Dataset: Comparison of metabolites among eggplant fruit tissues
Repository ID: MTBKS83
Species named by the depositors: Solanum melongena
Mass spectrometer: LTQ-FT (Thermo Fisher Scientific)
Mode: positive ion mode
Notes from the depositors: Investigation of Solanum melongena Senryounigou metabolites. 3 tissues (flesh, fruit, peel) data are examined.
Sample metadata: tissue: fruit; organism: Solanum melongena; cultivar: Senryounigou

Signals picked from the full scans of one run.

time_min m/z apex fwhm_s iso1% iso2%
12.48 376.032 9.6e2 93 - -
12.48 1102.825 4.0e2 44 - -
12.48 469.339 3.6e2 21 - -
12.53 377.032 4.4e2 38 - -
12.53 1103.790 3.7e2 41 - -
12.58 376.022 1.1e3 142 - -
12.58 1140.704 7.3e2 50 - -
12.58 607.264 6.9e2 65 - -
12.58 1140.574 4.9e2 35 - -
12.63 625.291 5.3e2 50 - -
12.63 1119.599 3.1e2 18 - -
12.68 378.016 1.0e3 50 - -
12.68 610.246 6.0e2 21 - -
12.68 377.043 5.7e2 53 - -
12.68 1103.752 5.6e2 53 - -
12.72 810.483 4.9e2 88 - -
12.77 380.042 5.7e2 88 - -
12.77 609.206 3.9e2 42 - -
12.77 304.643 3.0e2 18 - -
12.82 1123.703 7.2e2 32 - -
12.82 1121.735 5.6e2 36 - -
12.82 405.203 5.5e2 79 - -
12.82 1140.746 4.4e2 35 - -
12.82 625.304 3.7e2 21 - -
12.87 1124.682 9.3e2 70 - -
12.87 1118.552 4.6e2 21 - -
12.87 1123.783 3.5e2 24 - -
12.92 378.029 6.5e2 32 - -
12.92 811.007 5.6e2 36 - -
12.92 380.027 3.9e2 38 - -
12.92 380.012 3.2e2 27 - -
12.97 1119.638 6.6e2 50 - -
13.02 304.641 8.7e2 18 - -
13.02 189.015 4.4e2 59 - -
13.07 608.775 6.4e2 21 - -
13.07 376.053 5.6e2 102 - -
13.07 811.328 4.0e2 21 - -
13.12 376.011 3.6e2 50 - -
13.17 235.187 4.1e2 33 - -
13.22 286.092 2.0e3 9 - -
13.22 391.289 1.4e3 12 - -
13.22 236.185 6.2e2 35 - -
13.22 382.029 5.3e2 76 - -
13.27 378.028 1.2e3 34 - -
13.27 377.041 9.5e2 102 - -
13.27 610.211 4.5e2 85 - -
13.31 1118.689 1.8e3 439 59 -
13.31 812.421 5.7e2 39 - -
13.31 609.217 4.0e2 35 - -
13.36 405.448 6.4e2 93 - -
13.36 1123.648 5.7e2 18 - -
13.36 610.271 4.2e2 33 - -
13.41 631.199 2.2e3 12 - -
13.41 568.138 1.6e3 21 - -
13.41 198.185 7.3e2 93 - -
13.41 405.453 4.9e2 42 - -
13.46 236.184 1.2e3 40 - -
13.46 166.086 1.2e3 34 - -
13.46 1103.751 5.5e2 26 - -
13.51 379.039 1.5e3 81 - -
13.51 1139.566 6.3e2 99 - -
13.51 612.208 6.0e2 34 - -
13.51 1120.697 5.7e2 20 - -
13.51 570.826 3.9e2 23 - -
13.56 1119.818 7.7e2 135 - -
13.56 378.055 5.7e2 43 - -
13.56 391.296 5.1e2 20 - -
13.56 379.045 4.3e2 70 - -
13.60 611.288 8.4e2 34 - -
13.60 1140.746 5.3e2 37 - -
13.60 551.330 3.9e2 39 - -
13.65 376.019 1.1e3 63 - -
13.65 1140.566 4.5e2 39 - -
13.70 378.016 1.4e3 91 - -
13.70 541.282 8.3e2 25 - -
13.70 608.269 5.2e2 14 - -
13.70 1103.616 4.5e2 28 - -
13.74 391.291 6.0e2 14 - -
13.74 811.329 4.2e2 53 - -
13.79 251.139 3.3e3 14 - -
13.79 1124.682 1.2e3 109 - -
13.79 251.142 9.8e2 11 - -
13.79 625.249 5.3e2 47 - -
13.79 379.030 4.4e2 25 - -
13.84 207.113 1.2e3 28 - -
13.84 540.593 5.0e2 25 - -
13.84 189.015 4.7e2 17 - -
13.84 377.030 4.0e2 40 - -
13.88 166.086 1.4e3 27 - -
13.88 552.355 8.1e2 42 - -
13.88 324.207 8.1e2 62 - -
13.93 389.159 1.5e3 14 - -
13.93 380.038 9.3e2 176 - -
13.93 1124.669 6.3e2 27 - -
13.93 236.179 4.4e2 39 - -
13.97 236.184 9.0e2 25 - -
13.97 1140.619 8.0e2 48 - -
13.97 380.042 5.7e2 54 - -
14.02 603.194 1.2e3 28 - -
14.02 166.082 8.8e2 11 - -
14.02 378.051 6.3e2 63 - -
14.02 625.293 4.0e2 19 - -
14.06 556.364 1.5e3 11 - -
14.06 1119.778 1.1e3 110 - -
14.06 610.269 3.8e2 25 - -
14.11 723.179 2.3e3 22 - -
14.11 377.043 7.1e2 30 - -
14.11 610.311 5.2e2 22 - -
14.15 808.289 2.5e3 19 - -
14.15 758.213 1.4e3 14 - -
14.15 376.019 1.1e3 20 - -
14.15 811.465 5.6e2 33 - -
14.15 380.027 5.0e2 50 - -
14.15 391.296 3.9e2 30 - -
14.20 705.167 2.4e3 17 - -
14.20 1120.732 1.7e3 146 - -
14.20 1101.819 5.8e2 22 - -
14.25 810.393 1.1e3 109 86 -
14.30 611.288 7.3e2 39 - -
14.35 541.282 1.4e3 14 - -
14.35 382.029 6.9e2 17 - -
14.35 266.232 6.8e2 101 - -
14.39 220.118 3.5e3 11 - -
14.39 1000.353 2.2e3 11 48 -
14.39 469.353 1.7e3 46 - -
14.39 381.036 1.2e3 81 - -
14.39 1139.563 6.7e2 24 - -
14.39 610.299 6.5e2 25 - -
14.44 645.315 3.1e3 26 54 -
14.44 645.330 6.4e2 14 - -
14.60 380.023 9.6e2 24 - -
14.60 1139.614 9.5e2 39 - -
14.64 1141.661 1.6e3 50 - -
14.64 376.031 1.1e3 41 - -
14.64 810.983 7.5e2 50 - -
14.68 1494.825 2.7e3 9 - -
14.68 251.147 2.6e3 11 - -
14.68 641.417 1.9e3 21 - -
14.68 1139.700 1.7e3 18 - -
14.68 304.634 1.6e3 32 - -
14.68 125.566 1.4e3 14 - -
14.68 810.348 1.3e3 68 91 -
14.72 1351.830 3.2e3 14 105 35
14.72 125.568 2.9e3 11 - -
14.72 1123.679 1.6e3 67 - -
14.72 125.567 1.2e3 11 - -
14.72 376.054 1.0e3 19 - -
14.76 1140.618 1.5e3 21 - -
14.76 1139.744 8.5e2 51 - -
14.79 631.199 2.3e3 10 - -
14.79 811.465 6.7e2 59 - -
14.83 626.279 9.1e2 64 - -
14.83 604.222 8.8e2 19 - -
14.83 811.445 7.6e2 32 - -
14.88 376.024 1.1e3 307 - -
14.92 378.016 1.4e3 48 - -
14.92 304.641 8.7e2 72 - -
14.97 603.219 2.5e3 11 - -
14.97 391.285 2.5e3 145 - -
14.97 1101.535 1.1e3 49 - -
14.97 235.173 8.0e2 32 - -
14.97 1140.703 6.0e2 21 - -
15.02 583.277 2.0e3 16 - -
15.02 611.287 8.1e2 29 - -
15.02 249.205 7.6e2 18 - -
15.02 324.207 6.7e2 30 - -
15.06 584.281 1.3e3 11 - -
15.06 381.036 1.1e3 35 - -
15.11 469.318 2.2e3 10 - -
15.11 235.153 6.5e2 16 - -
15.15 540.947 1.4e3 75 - -
15.15 609.320 6.1e2 41 - -
15.19 391.291 6.6e2 38 - -
15.23 380.022 6.4e2 38 - -
15.28 1118.638 6.7e2 51 - -
15.33 1118.772 1.1e3 49 - -
15.33 552.355 6.4e2 25 - -
15.37 378.016 1.2e3 17 - -
15.37 405.203 6.5e2 17 - -
15.42 1118.690 1.2e3 123 - -
15.42 266.232 8.4e2 43 - -
15.42 249.206 7.7e2 33 - -
15.42 198.185 6.7e2 33 - -
15.46 235.173 1.1e3 119 - -
15.46 705.167 8.5e2 19 - -
15.46 541.283 7.3e2 24 - -
15.46 1139.700 5.1e2 32 - -
15.51 354.118 3.3e3 13 - -
15.51 608.275 9.5e2 17 - -
15.51 1103.754 5.7e2 25 - -
15.56 1101.576 9.3e2 62 - -
15.56 1104.706 6.4e2 30 - -
15.56 707.197 6.4e2 19 - -
15.56 610.272 5.1e2 38 - -
15.60 707.182 2.6e3 22 - -
15.60 330.078 1.9e3 11 - -
15.60 724.210 1.9e3 16 - -
15.60 376.018 1.3e3 29 - -
15.60 378.050 7.3e2 67 - -
15.60 603.233 5.8e2 11 - -
